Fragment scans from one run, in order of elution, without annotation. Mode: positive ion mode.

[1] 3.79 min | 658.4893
  peak_mz        RA
-------------------
  658.487       100
  177.090        26
  369.358         3
  459.248         2
  598.302         2
  133.064         2
  383.318         2
  467.368         1
  459.270         1
  465.349         1
  641.468         1
  623.458         1
  161.128         1
  369.344         1
  104.109         1

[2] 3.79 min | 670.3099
  peak_mz        RA
-------------------
  653.279       100
  597.216        27
  670.305        25
  653.366        11
  541.158        10

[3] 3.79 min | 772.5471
  peak_mz        RA
-------------------
  754.536       100
  772.546        67
  184.073        21
  413.267         3
  414.266         2

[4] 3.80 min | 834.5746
  peak_mz        RA
-------------------
  817.547       100
  834.570        36
  761.484        15
  632.330        12
  576.268         9
  688.393         8
  660.402         7
  772.524         4
  336.191         3
  705.424         3
  219.174         3
  716.456         3
  498.293         3
  554.362         3
  526.290         2
  470.229         2
  599.379         2

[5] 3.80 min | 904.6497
  peak_mz        RA
-------------------
  904.645       100
  886.602         3
  817.521         3
  184.076         2
  721.516         2
   88.113         2
  513.386         1
  886.573         1
  219.174         1
  845.536         1
  817.571         1

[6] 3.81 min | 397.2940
  peak_mz        RA
-------------------
  397.299       100
  337.238        31
  285.165        30
  380.228        22
  149.024        21
  173.040        14
   88.114        14
  316.303        13
  155.031        12
  256.958        10
  150.027         9
  216.956         6
   59.072         5
  310.313         5
  303.167         5
  274.967         4
  100.114         3
  379.297         3
   81.070         3
  303.178         3
   88.125         3
  101.058         3
   56.070         2

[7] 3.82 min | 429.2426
  peak_mz        RA
-------------------
  429.238       100
  383.331         8
  369.199         3
  184.072         3
  309.176         3
  165.094         1
  137.137         1
   59.064         1

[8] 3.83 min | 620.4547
  peak_mz        RA
-------------------
  369.352       100
  620.448        52
  518.320        14
  230.250        11
  603.438         7
  500.305         7
  603.405         5
  560.358         5
  533.352         5
  603.418         4
  184.066         4
  578.360         4
  243.208         3
  499.307         3
  235.083         2
  161.135         2

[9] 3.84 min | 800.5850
  peak_mz        RA
-------------------
  800.578       100
  782.566        76
  764.557        36
  184.073        19
  392.287        19
  391.282        12
  393.292        11
  632.424         9
  149.022         5
  167.033         2
  279.159         2
  367.337         2
  280.162         2
  150.025         2
  393.225         2
  765.520         2

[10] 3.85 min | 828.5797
  peak_mz        RA
-------------------
  810.563       100
  792.554        51
  184.072        50
  796.539        14
  778.536        10
  660.424         8
  796.572         7
  660.404         3
  793.567         2

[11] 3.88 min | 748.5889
  peak_mz        RA
-------------------
  413.265       100
  358.308        12
  730.533         3
  341.093         2

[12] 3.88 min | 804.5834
  peak_mz        RA
-------------------
  414.269       100
  413.265        81
  184.073        43
  786.562        41
  772.548        13
  621.501        12
  745.497         7
  754.541         6
  744.420         4
  772.580         3
  397.395         3
  768.517         3
  432.286         3
  383.331         3
  744.397         3
  704.487         2
  391.279         2

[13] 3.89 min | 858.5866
  peak_mz        RA
-------------------
  858.583       100
  840.572        23
  184.073        10
  822.560         4
  740.488         1
  822.592         1
  804.560         1
  855.813         1
  855.845         1

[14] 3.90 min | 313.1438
  peak_mz        RA
-------------------
  149.022       100
   91.055        74
  313.140        45
  295.230        23
  205.081        22
  277.223         7
  121.029         6
   81.071         4
  105.071         3
  278.216         2

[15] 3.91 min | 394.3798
  peak_mz        RA
-------------------
   59.063       100
  394.381        59
  377.327        37
  149.023        30
  150.026        26
  151.030        24
  195.122        14
  359.301        12
  195.131         8
   89.060         7
  152.031         6
  377.260         6
  167.035         6
  168.043         5
  169.034         4
   71.088         3
   72.091         3
  282.158         2

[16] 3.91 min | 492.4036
  peak_mz        RA
-------------------
  102.128       100
  492.401        43
  363.170        38
  475.298        34
  419.235        25
  251.044        12
  307.109        11
  100.114         4
  307.128         4
  224.022         2

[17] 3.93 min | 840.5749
  peak_mz        RA
-------------------
  840.573       100
  822.564        31
  184.073        14
  804.550        12
  670.443         2
  837.872         1
  780.544         1
  674.436         1

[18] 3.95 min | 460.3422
  peak_mz        RA
-------------------
  443.324       100
  387.254        96
  460.338        49
  195.133        41
  331.189        32
  125.096        13
  425.313        11
  156.142         8
  363.306         7
  151.151         5
  149.137         5
  287.183         3
   69.049         2

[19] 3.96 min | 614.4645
  peak_mz        RA
-------------------
  614.463       100
  177.091        38
  415.242         7
  383.336         6
  369.352         5
  597.415         4
  133.064         3
  467.373         3
  400.983         2
  383.321         2
  367.337         2
  364.168         2
  597.261         1
  597.388         1
  579.429         1
  563.337         1
  384.329         1
  177.113         1
  579.105         1
  121.106         1

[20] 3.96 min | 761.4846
  peak_mz        RA
-------------------
  743.538       100
  184.073        18
  219.172         7
  508.282         6
  632.335         5
  185.077         3
  742.529         3
  744.448         2

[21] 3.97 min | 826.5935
  peak_mz        RA
-------------------
  826.591       100
  808.584        73
  790.570        39
  184.073        25
  658.450         6
  436.343         5
  391.286         3
  791.509         3
  773.542         3
  414.261         2
  808.517         1

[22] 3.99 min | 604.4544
  peak_mz        RA
-------------------
  369.349       100
  383.348         9
  569.406         5
  243.207         5
  569.416         4
  175.150         4
  135.114         4
  391.286         4
  383.369         3
  587.416         3
  203.179         3
  544.283         3
  233.228         2
  370.361         2

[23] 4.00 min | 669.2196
  peak_mz        RA
-------------------
  669.211       100
  279.093        51
   59.062        19
  383.330        18
  384.337         8
  358.307         8
  609.432         8
  219.170         8
   59.072         7
  235.098         6
  651.477         5
  369.355         4
  368.341         4
  133.067         4
  219.186         3
  413.280         2

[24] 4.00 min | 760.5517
  peak_mz        RA
-------------------
  742.535       100
  760.548        64
  184.074        22

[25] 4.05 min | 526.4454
  peak_mz        RA
-------------------
   88.113       100
  327.200        65
  509.408        32
  133.086        23
   59.062        19
   89.062        14
  491.364        14
  184.075        12
  491.439         9
  136.063         8
  185.092         6
  509.453         6
  508.353         6
  413.268         5
   60.065         5
  524.844         5
  283.185         4
  227.196         3
  509.371         3
  104.108         3
  231.070         2
  125.099         2
  466.342         2
  239.150         2
  186.074         2
  415.031         2
  396.041         2

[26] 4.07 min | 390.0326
  peak_mz        RA
-------------------
  355.292       100
  373.319        77
  149.026        49
  219.132        39
  181.024        36
  149.044        32
   95.092        13

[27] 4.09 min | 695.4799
  peak_mz        RA
-------------------
  695.476       100
  219.175        33
  678.448        19
  580.533        16
  460.299         3
  635.354         3
  622.379         3
  404.200         2
  678.498         2
  219.201         2
  370.369         2
  253.251         1
  489.175         1
  242.115         1
  163.124         1
   59.066         1
  224.101         1

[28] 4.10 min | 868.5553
  peak_mz        RA
-------------------
  850.588       100
  832.581        81
  184.074        24
  742.485         4
  829.893         3
  809.460         3
  809.486         3
  702.463         3
  635.445         2

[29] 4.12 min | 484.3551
  peak_mz        RA
-------------------
  411.266       100
  355.202        30
  231.078        14
  175.016        12
  484.354        11
  467.330         6

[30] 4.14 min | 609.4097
  peak_mz        RA
-------------------
  609.406       100
  489.254        68
  383.330        34
  317.102        28
  525.239        13
  551.429        10
  507.271        10
  413.261         9
  384.333         9
  335.102         8
  241.062         6
  549.297         3
  335.121         3
  255.202         2

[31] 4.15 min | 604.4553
  peak_mz        RA
-------------------
  369.352       100
  587.411        20
  383.360        16
  383.381         9
  161.135         8
  500.414         8
  279.091         6
  215.178         5
  287.268         5
  383.323         4
  135.113         4
  149.021         3
  175.146         3

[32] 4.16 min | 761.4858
  peak_mz        RA
-------------------
  761.484       100
  219.174        79
  744.455        10
  743.536         5
  179.106         4
  688.396         3

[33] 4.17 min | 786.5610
  peak_mz        RA
-------------------
  786.569       100
  768.549        68
  184.074        16
  369.346         3
  379.205         2
  396.312         2
  367.339         1
  769.414         1

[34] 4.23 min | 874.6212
  peak_mz        RA
-------------------
  856.564       100
  184.073        78
  411.267        54
  484.355        36
  838.548        14
  812.578         8
  674.428         8
  820.562         7
  824.568         7
  662.450         7
  816.563         6
  483.354         5
  814.551         5
  688.465         5
  747.468         5
  812.517         5
  467.342         4
  756.525         4
  838.584         4

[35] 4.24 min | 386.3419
  peak_mz        RA
-------------------
  386.344       100
  369.343        21
  368.343         5
  247.250         5
  368.322         3
  151.150         2
  149.039         2
  326.160         2
  227.162         1
  369.118         1
  351.229         1
  189.158         1
  170.998         1
   67.060         1
  119.083         1
  372.845         1
  327.072         1
  165.167         1

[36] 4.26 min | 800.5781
  peak_mz        RA
-------------------
  782.568       100
  800.573        94
  184.073        21
  392.286        11
  391.284         7
  393.291         5
  764.557         3
  149.023         3
  369.352         3

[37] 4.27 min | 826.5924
  peak_mz        RA
-------------------
  826.581       100
  808.576        39
  184.073        13
  790.573         8
  436.344         3
  542.396         2
  391.283         2
  656.465         1
  369.347         1
  773.529         1
  185.076         1
  767.508         1
  773.608         1
  766.514         1

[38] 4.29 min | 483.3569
  peak_mz        RA
-------------------
  483.357       100
  425.306        52
  369.237        18
   59.062        14
  285.188        13
  466.413        10
  397.308         8
  283.175         7
  341.243         7
  442.353         5
  313.177         4
  245.151         4
  423.335         4
  177.111         4
  284.179         4
  323.243         4
   59.071         3
  151.151         3
  368.235         3
  341.259         3
   57.076         3
   89.060         2
  133.090         2
  466.375         2
  257.114         2
  369.262         1
  465.339         1

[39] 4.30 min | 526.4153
  peak_mz        RA
-------------------
  526.414       100
  177.091        62
  327.184        20
  102.128        13
  425.305         8
  133.067         7
  491.380         2
  369.249         2
  133.085         2
  509.412         2
  509.368         1
  509.381         1

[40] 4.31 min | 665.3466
  peak_mz        RA
-------------------
  665.349       100
  237.162        25
  605.394        22
  133.065        20
  607.465        17
  119.085        15
  411.173        14
  279.119        12
  307.114        11
  413.185        11
  531.269        10
  612.479         8
  607.439         8
  429.199         8
  441.187         7
  545.237         7
  231.205         5
  585.484         5
  612.468         4
  384.325         4
  648.421         4
  647.405         4
  173.156         4
  543.484         4
  235.147         3
  605.293         3
  383.325         3
  441.207         3

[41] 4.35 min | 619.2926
  peak_mz        RA
-------------------
  619.292       100
  589.288        13
  370.355         7
  369.349         4
  563.233         4
  117.009         3
  361.156         3
  533.222         3
  451.105         2
  417.219         2
  507.180         2
  305.096         1
  391.281         1
  383.323         1
  563.354         1
  286.261         1
  228.190         1
  617.291         1
  617.312         1
  601.464         1

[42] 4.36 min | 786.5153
  peak_mz        RA
-------------------
  768.552       100
  184.074        31
  757.564         9
  367.338         8
  738.474         7
  775.557         6
  369.351         6
  383.330         6
  379.215         5
  756.536         4
  500.310         4
  751.549         4
  769.541         3
  396.240         3
  518.329         3
  756.561         3
  733.526         3
  185.075         3
  478.325         3
  751.528         3
  613.506         2
  776.563         2
  614.481         2
  784.116         2

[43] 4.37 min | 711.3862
  peak_mz        RA
-------------------
  711.393       100
   59.064        12
  413.256         7
  369.355         6
  694.373         4
  447.169         3
  147.119         2

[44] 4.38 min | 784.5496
  peak_mz        RA
-------------------
  784.557       100
  766.538        66
  184.073        23
  756.549        13
  369.351         7
  383.330         5
  774.564         4
  749.528         3
  731.536         3
  367.331         3
  767.576         2
  185.075         2
  493.324         2
  782.034         2
  367.342         1

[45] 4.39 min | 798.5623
  peak_mz        RA
-------------------
  780.551       100
  798.557        74
  391.283        27
  184.073        20
  739.478         6
  149.022         5
  615.485         4
  279.159         2

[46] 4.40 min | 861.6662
  peak_mz        RA
-------------------
  756.555       100
  774.562        83
  184.073        24
  843.591        19
  802.441         6
  861.667         5
  678.464         3
  678.525         3
  802.480         3
  678.498         2

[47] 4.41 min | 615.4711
  peak_mz        RA
-------------------
  615.475       100
   59.063        13
  598.442        13
  383.328        11
  368.336        11
  384.315         8
  598.349         6
  383.337         5
  415.237         3

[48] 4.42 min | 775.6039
  peak_mz        RA
-------------------
  757.555       100
  184.074        22
  185.077         5

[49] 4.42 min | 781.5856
  peak_mz        RA
-------------------
  598.512       100
  722.504        85
  184.074        36
  763.541        24
  597.506        17
  757.557         9
  764.525         9
  383.330         8
  721.505         7
  580.502         7
  185.078         7
  773.553         6
  574.492         6
  588.365         5
  384.334         5
  721.475         4
  574.478         4

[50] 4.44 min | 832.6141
  peak_mz        RA
-------------------
  756.553       100
  774.559        72
  184.073        24
  814.552        20
  782.563        11
  800.579        10

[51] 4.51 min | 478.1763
  peak_mz        RA
-------------------
  371.102       100
  355.070        65
   88.113        56
  281.052        55
  297.083        33
  478.178        29
  223.064        25
  221.084        18
  266.998        18
  207.032        15
  299.062        11
  225.044         8
  285.011         7
  265.020         5
  239.095         4
   73.048         4
  461.366         3
  461.152         3
  338.346         3
  268.976         3
  443.350         2
  437.314         2

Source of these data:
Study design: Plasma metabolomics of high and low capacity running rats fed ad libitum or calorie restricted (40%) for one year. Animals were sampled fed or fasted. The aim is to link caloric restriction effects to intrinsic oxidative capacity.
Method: reversed phase LC-QTOF
Run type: pooled QC
Data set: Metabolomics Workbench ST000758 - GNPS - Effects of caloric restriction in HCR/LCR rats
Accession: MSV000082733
